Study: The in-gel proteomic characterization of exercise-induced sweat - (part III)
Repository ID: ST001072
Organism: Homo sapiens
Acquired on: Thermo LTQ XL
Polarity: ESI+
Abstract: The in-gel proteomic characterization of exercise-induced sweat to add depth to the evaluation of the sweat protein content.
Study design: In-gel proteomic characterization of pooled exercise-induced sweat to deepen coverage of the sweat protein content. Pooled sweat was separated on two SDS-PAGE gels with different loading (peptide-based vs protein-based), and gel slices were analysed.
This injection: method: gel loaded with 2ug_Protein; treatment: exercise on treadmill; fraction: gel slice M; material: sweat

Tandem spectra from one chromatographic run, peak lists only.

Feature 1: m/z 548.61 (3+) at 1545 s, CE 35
Peak ProductMz intensity
1 216.08 81
2 244.17 35
3 327.14 32
4 345.29 56
5 429.28 52
6 438.25 33
7 446.00 52
8 460.88 31
9 489.96 35
10 503.31 39
11 510.16 53
12 518.32 134
13 519.00 70
14 530.26 120
15 531.17 232
16 537.14 472
17 539.11 60
18 591.40 40
19 600.09 428
20 608.51 164
21 650.67 548
22 697.26 31
23 705.97 138
24 706.64 99
25 715.16 1000
26 737.53 71
27 772.30 91

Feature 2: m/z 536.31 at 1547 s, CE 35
Peak ProductMz intensity
1 243.11 70
2 249.23 102
3 260.19 1000
4 277.11 526
5 345.19 103
6 390.11 600
7 423.22 51
8 501.29 31
9 518.31 89

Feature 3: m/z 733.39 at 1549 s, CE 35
Peak ProductMz intensity
1 226.18 115
2 234.15 50
3 244.21 507
4 245.23 220
5 262.07 504
6 318.23 36
7 342.21 101
8 357.25 174
9 359.13 233
10 360.19 91
11 377.18 1000
12 462.15 175
13 472.27 118
14 473.21 40
15 490.31 283
16 587.47 30
17 619.42 38
18 635.05 89
19 688.50 51
20 698.33 83
21 714.48 35
22 715.68 194
23 716.47 604

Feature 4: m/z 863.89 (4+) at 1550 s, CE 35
Peak ProductMz intensity
1 513.40 135
2 708.55 35
3 787.44 70
4 788.29 31
5 790.31 88
6 794.10 107
7 794.84 1000
8 804.96 59
9 805.69 31
10 844.29 37
11 846.08 39
12 846.70 59
13 883.93 262
14 888.69 75
15 902.93 33
16 907.10 35
17 907.72 73
18 931.77 43
19 936.44 131
20 937.23 41
21 955.63 50
22 960.09 102
23 960.69 53
24 979.22 42
25 981.12 38
26 983.95 92
27 1059.38 150
28 1068.63 36

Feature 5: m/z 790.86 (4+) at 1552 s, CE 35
Peak ProductMz intensity
1 298.14 62
2 434.11 59
3 509.30 68
4 513.39 520
5 514.39 76
6 741.63 62
7 772.15 52
8 773.03 117
9 773.96 66
10 814.53 43
11 873.37 65
12 874.56 164
13 879.21 1000
14 883.92 378
15 902.91 165
16 927.22 59
17 931.77 170
18 955.74 110
19 974.55 57
20 979.10 196
21 979.77 67
22 1054.90 66
23 1061.55 127
24 1062.26 216
25 1112.01 53
26 1140.78 44
27 1212.17 72
28 1318.13 62

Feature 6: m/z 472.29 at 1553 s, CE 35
Peak ProductMz intensity
1 140.08 75
2 158.16 79
3 175.04 164
4 212.22 114
5 226.14 81
6 227.17 51
7 230.16 41
8 244.27 357
9 255.12 1000
10 272.19 361
11 280.34 48
12 315.20 32
13 357.23 94
14 426.27 35
15 436.29 49
16 442.28 141
17 453.52 51
18 454.30 277
19 455.24 181
20 462.84 64

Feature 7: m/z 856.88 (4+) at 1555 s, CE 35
Peak ProductMz intensity
1 513.37 96
2 783.24 59
3 787.69 1000
4 805.44 63
5 874.50 170
6 879.00 72
7 898.08 111
8 927.09 202
9 950.79 154
10 971.80 33
11 974.51 81
12 1049.88 147
13 1054.56 34

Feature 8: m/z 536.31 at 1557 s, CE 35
Peak ProductMz intensity
1 243.21 79
2 249.21 96
3 260.16 1000
4 277.09 538
5 345.20 109
6 390.15 606
7 423.22 57
8 501.34 43
9 517.51 30
10 518.32 93
11 519.25 31

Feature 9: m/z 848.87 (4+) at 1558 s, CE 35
Peak ProductMz intensity
1 513.41 97
2 599.45 55
3 647.49 34
4 775.21 53
5 779.67 1000
6 805.47 55
7 831.21 34
8 863.81 71
9 868.35 80
10 887.37 92
11 916.41 148
12 940.18 136
13 961.06 30
14 963.84 80
15 1039.23 151
16 1098.67 92
17 1099.75 31

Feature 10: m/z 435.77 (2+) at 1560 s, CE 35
Peak ProductMz intensity
1 386.46 45
2 399.17 44
3 412.57 30
4 417.00 194
5 418.00 111
6 421.87 33
7 426.75 259
8 427.40 61
9 472.34 43
10 571.58 35
11 672.51 164
12 673.50 41
13 725.55 42
14 743.60 1000
15 744.58 264

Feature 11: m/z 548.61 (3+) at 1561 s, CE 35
Peak ProductMz intensity
1 216.16 57
2 244.05 31
3 345.24 48
4 431.74 31
5 445.60 39
6 461.03 33
7 501.63 32
8 502.99 31
9 509.00 30
10 518.29 149
11 519.11 85
12 529.47 55
13 530.16 119
14 531.18 222
15 537.16 487
16 538.54 39
17 539.52 50
18 591.28 32
19 599.97 245
20 600.59 110
21 608.41 156
22 609.50 50
23 650.68 483
24 706.21 203
25 715.21 1000
26 737.56 54
27 768.93 31
28 772.25 97

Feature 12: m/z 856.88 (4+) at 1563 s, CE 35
Peak ProductMz intensity
1 513.49 95
2 783.30 52
3 787.83 1000
4 805.35 59
5 874.69 163
6 879.16 82
7 897.78 37
8 898.39 78
9 927.30 158
10 950.79 114
11 974.64 79
12 1050.01 130
13 1054.85 43

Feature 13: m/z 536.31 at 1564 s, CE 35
Peak ProductMz intensity
1 243.15 69
2 249.22 91
3 260.16 1000
4 277.08 518
5 345.21 102
6 390.11 601
7 423.16 50
8 501.44 32
9 518.26 84
10 519.20 33

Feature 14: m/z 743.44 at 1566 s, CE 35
Peak ProductMz intensity
1 254.22 47
2 255.19 182
3 272.22 130
4 320.12 163
5 337.10 133
6 341.25 31
7 355.13 37
8 385.31 62
9 409.23 31
10 426.35 36
11 436.29 163
12 454.30 90
13 472.31 82
14 571.42 46
15 664.45 59
16 681.44 67
17 698.77 34
18 699.52 415
19 707.43 56
20 708.60 36
21 713.49 89
22 725.49 1000
23 726.60 93

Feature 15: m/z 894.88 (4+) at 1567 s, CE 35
Peak ProductMz intensity
1 513.44 102
2 647.29 31
3 787.52 32
4 805.45 65
5 821.32 62
6 825.80 1000
7 925.09 443
8 925.73 88
9 929.95 87
10 948.90 131
11 977.94 213
12 1001.64 157
13 1022.77 34
14 1025.32 103
15 1100.67 129
16 1130.85 93

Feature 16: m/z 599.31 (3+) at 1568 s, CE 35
Peak ProductMz intensity
1 422.18 116
2 454.61 91
3 462.45 94
4 463.80 925
5 464.41 333
6 484.96 258
7 507.07 112
8 507.79 125
9 537.36 98
10 552.98 133
11 555.15 224
12 563.02 115
13 564.20 175
14 576.75 123
15 577.63 106
16 578.97 107
17 580.53 430
18 581.53 1000
19 582.18 961
20 589.81 160
21 590.59 131
22 783.61 125
23 820.54 103
24 849.18 155
25 852.63 106
26 870.57 573
27 871.60 201
28 926.54 341

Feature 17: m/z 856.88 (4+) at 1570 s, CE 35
Peak ProductMz intensity
1 513.44 92
2 647.30 37
3 783.29 56
4 787.78 1000
5 805.40 63
6 873.92 35
7 874.72 155
8 879.16 80
9 898.22 113
10 926.83 90
11 927.44 125
12 950.49 57
13 951.16 90
14 971.97 39
15 974.64 81
16 1049.52 33
17 1050.14 100
18 1054.82 52

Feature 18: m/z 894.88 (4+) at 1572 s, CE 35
Peak ProductMz intensity
1 513.44 122
2 647.37 32
3 787.55 41
4 792.65 51
5 805.41 79
6 821.23 85
7 824.96 50
8 825.69 1000
9 826.67 38
10 861.41 44
11 862.24 45
12 925.06 555
13 929.67 91
14 948.74 114
15 977.68 214
16 1001.42 153
17 1025.19 90
18 1099.97 32
19 1100.58 148
20 1130.46 75
21 1131.13 44

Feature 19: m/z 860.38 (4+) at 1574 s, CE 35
Peak ProductMz intensity
1 513.46 112
2 786.91 88
3 791.33 1000
4 805.39 53
5 879.02 137
6 879.67 58
7 883.86 67
8 898.13 33
9 902.89 89
10 927.28 44
11 931.97 172
12 950.71 35
13 955.24 56
14 955.97 69
15 979.03 45
16 979.71 36
17 1054.65 124
18 1061.81 48

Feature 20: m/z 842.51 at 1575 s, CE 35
Peak ProductMz intensity
1 254.10 52
2 255.14 62
3 272.23 91
4 353.16 62
5 368.27 50
6 436.20 342
7 440.08 59
8 454.33 138
9 472.44 137
10 482.26 82
11 513.43 73
12 525.37 57
13 535.30 186
14 553.51 96
15 614.47 64
16 631.29 53
17 768.63 70
18 777.55 94
19 780.72 66
20 798.62 562
21 806.68 77
22 810.55 85
23 812.60 111
24 819.70 133
25 823.65 83
26 824.59 1000
27 825.70 125
28 832.85 146

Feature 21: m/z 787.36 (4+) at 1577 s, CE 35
Peak ProductMz intensity
1 298.15 55
2 369.20 47
3 438.19 45
4 509.25 78
5 513.46 498
6 514.50 91
7 527.27 55
8 544.28 60
9 736.95 46
10 752.37 48
11 768.75 58
12 769.47 191
13 770.40 97
14 841.90 44
15 868.50 74
16 873.26 77
17 874.48 1000
18 878.94 284
19 879.67 106
20 898.03 136
21 903.96 43
22 927.24 198
23 950.90 141
24 974.62 226
25 1054.59 209
26 1055.39 202
27 1133.78 73
28 1205.01 104

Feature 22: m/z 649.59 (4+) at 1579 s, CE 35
Peak ProductMz intensity
1 593.21 67
2 784.49 48
3 789.95 42
4 790.59 1000

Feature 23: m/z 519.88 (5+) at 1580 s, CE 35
Peak ProductMz intensity
1 223.18 84
2 451.60 102
3 460.95 135
4 466.93 126
5 501.33 183
6 502.24 197
7 510.96 251
8 584.26 211
9 588.77 871
10 593.21 1000
11 599.99 675
12 600.68 323
13 602.36 100
14 620.47 132
15 621.10 161
16 625.21 816
17 628.35 171
18 628.95 201
19 634.69 242
20 649.21 247
21 650.46 264
22 651.21 128
23 671.73 430
24 677.62 224
25 699.72 87
26 715.57 364
27 816.47 281
28 873.42 181

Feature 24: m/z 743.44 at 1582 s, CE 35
Peak ProductMz intensity
1 254.11 35
2 255.23 269
3 272.24 168
4 320.12 217
5 337.07 157
6 341.29 45
7 355.23 52
8 368.39 42
9 385.41 64
10 408.19 34
11 409.27 38
12 426.28 45
13 427.28 46
14 436.16 164
15 454.27 132
16 472.42 89
17 571.46 68
18 654.55 36
19 664.49 79
20 681.39 78
21 699.03 50
22 699.64 501
23 707.47 75
24 708.57 58
25 713.53 96
26 724.95 252
27 725.56 1000
28 726.48 175

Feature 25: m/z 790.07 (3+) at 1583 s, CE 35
Peak ProductMz intensity
1 608.53 202
2 643.42 145
3 650.87 203
4 737.50 254
5 752.14 457
6 759.11 149
7 760.22 187
8 761.55 253
9 771.59 275
10 772.31 448
11 773.12 332
12 778.71 760
13 822.77 150
14 850.68 296
15 878.23 154
16 883.58 178
17 887.30 173
18 951.07 184
19 951.85 298
20 966.44 172
21 1006.78 144
22 1015.89 415
23 1030.69 193
24 1035.69 188
25 1063.56 249
26 1072.14 654
27 1072.91 1000
28 1128.14 223

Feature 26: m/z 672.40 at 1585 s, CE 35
Peak ProductMz intensity
1 212.25 54
2 255.24 319
3 270.07 81
4 272.20 104
5 288.19 41
6 368.34 37
7 385.30 51
8 454.29 34
9 455.40 38
10 472.45 57
11 530.39 116
12 558.15 48
13 574.29 458
14 592.25 31
15 593.46 73
16 610.45 45
17 611.50 35
18 619.44 58
19 628.50 1000
20 637.54 73
21 638.66 35
22 642.51 59
23 652.20 33
24 653.62 105
25 654.44 435
26 655.57 172

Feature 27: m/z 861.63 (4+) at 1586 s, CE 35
Peak ProductMz intensity
1 513.45 115
2 647.30 33
3 787.20 38
4 787.91 61
5 791.60 438
6 792.51 1000
7 805.38 67
8 879.57 58
9 880.76 203
10 885.34 67
11 904.40 106
12 932.17 42
13 933.38 195
14 957.12 140
15 980.81 88
16 1054.93 44
17 1056.15 161
18 1064.04 62

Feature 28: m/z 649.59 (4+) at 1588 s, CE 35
Peak ProductMz intensity
1 593.20 99
2 784.77 50
3 790.36 1000
4 790.99 301

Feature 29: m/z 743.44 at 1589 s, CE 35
Peak ProductMz intensity
1 254.18 53
2 255.20 212
3 272.12 153
4 320.26 162
5 337.08 157
6 341.37 32
7 355.25 34
8 359.21 36
9 368.32 58
10 385.36 76
11 391.31 38
12 408.26 30
13 409.26 34
14 436.38 144
15 454.29 140
16 472.41 76
17 571.58 64
18 664.54 51
19 681.60 69
20 699.51 496
21 707.08 36
22 707.79 44
23 708.57 49
24 713.48 103
25 724.99 195
26 725.61 1000
27 726.54 148

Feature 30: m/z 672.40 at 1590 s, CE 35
Peak ProductMz intensity
1 212.18 33
2 255.18 281
3 270.16 71
4 272.16 109
5 368.32 64
6 383.21 32
7 385.24 55
8 455.51 30
9 472.48 75
10 530.56 88
11 558.29 60
12 571.67 58
13 574.29 428
14 593.51 66
15 610.23 71
16 611.41 45
17 619.24 55
18 628.49 1000
19 636.31 73
20 637.50 98
21 638.63 32
22 642.37 73
23 649.87 35
24 653.37 59
25 654.41 446
26 655.45 223
27 662.31 78
